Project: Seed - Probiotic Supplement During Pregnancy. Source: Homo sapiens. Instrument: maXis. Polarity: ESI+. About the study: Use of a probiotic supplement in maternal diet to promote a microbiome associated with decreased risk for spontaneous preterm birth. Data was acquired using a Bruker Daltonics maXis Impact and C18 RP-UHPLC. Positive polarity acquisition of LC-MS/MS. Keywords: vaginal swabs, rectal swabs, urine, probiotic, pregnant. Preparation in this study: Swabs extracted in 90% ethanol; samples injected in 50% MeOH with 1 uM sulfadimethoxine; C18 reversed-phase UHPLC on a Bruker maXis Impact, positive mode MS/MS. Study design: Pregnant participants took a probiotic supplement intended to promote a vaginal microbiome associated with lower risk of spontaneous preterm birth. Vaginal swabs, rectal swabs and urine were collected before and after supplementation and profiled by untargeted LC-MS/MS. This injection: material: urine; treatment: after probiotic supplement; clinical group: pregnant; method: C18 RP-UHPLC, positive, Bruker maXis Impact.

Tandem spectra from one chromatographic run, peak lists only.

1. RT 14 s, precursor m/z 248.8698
101.0190 4
110.0576 5
119.0326 4
129.0172 11
136.0494 5
137.0711 18
138.0540 100
139.0572 4
147.0276 7
191.0412 11

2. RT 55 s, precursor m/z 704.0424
218.9686 5
644.0120 100
645.0130 11

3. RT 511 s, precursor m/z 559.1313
559.1304 100
559.4074 3

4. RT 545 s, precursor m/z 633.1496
226.0408 1
355.0692 2
357.0705 3
633.1506 100

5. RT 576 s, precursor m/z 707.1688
355.0630 4
707.1677 100

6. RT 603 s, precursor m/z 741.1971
147.0646 16
149.0439 24
167.0557 21
221.0844 27
225.0432 23
239.0928 29
240.0958 10
281.0494 69
282.0502 21
283.0468 10
299.0618 100
300.0645 25
301.0541 13
326.9638 9
341.0199 23
344.9762 13
355.0692 38
359.0259 33
360.0282 20
361.0232 9
415.0377 36
416.0327 14

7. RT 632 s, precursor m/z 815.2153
73.0477 11
147.0629 11
149.0443 21
167.0547 15
221.0835 28
222.0860 10
225.0450 13
239.0942 34
267.0003 9
281.0513 28
282.0501 9
285.0093 23
299.0612 55
300.0620 20
301.0603 8
341.0140 11
355.0700 100
356.0690 33
357.0684 23
359.0277 21
415.0370 13
429.0883 11

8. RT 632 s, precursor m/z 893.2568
167.0546 8
221.0822 8
223.0630 17
225.0425 8
239.0945 10
281.0491 13
285.0082 11
299.0616 28
300.0639 8
341.0195 13
355.0699 100
356.0698 34
357.0665 22
359.0291 27
360.0278 7
371.1019 25
372.1042 8
415.0358 8
429.0891 21
430.0913 10
431.0909 9
445.1159 10

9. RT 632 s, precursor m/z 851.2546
223.0634 22
224.0627 11
225.0421 7
266.9966 6
281.0547 11
285.0110 15
299.0610 31
301.0625 8
341.0132 13
355.0694 100
356.0704 42
357.0680 21
359.0283 28
360.0355 7
361.0269 9
371.1003 23
372.0976 18
373.0956 8
429.0833 23
430.0869 10
445.1162 15
446.1104 7

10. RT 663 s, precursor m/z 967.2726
149.0451 10
167.0545 8
221.0813 12
223.0626 20
225.0418 8
281.0496 16
285.0106 15
299.0614 29
300.0631 8
341.0181 24
355.0701 100
356.0743 38
357.0692 16
359.0280 39
360.0292 14
361.0236 10
371.1009 36
372.1033 12
429.0896 45
430.0856 15
431.0869 15
445.1232 9

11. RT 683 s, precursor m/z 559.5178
559.3829 4
559.5178 100

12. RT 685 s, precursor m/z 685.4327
559.5213 1
685.4358 100

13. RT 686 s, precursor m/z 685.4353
685.4363 100
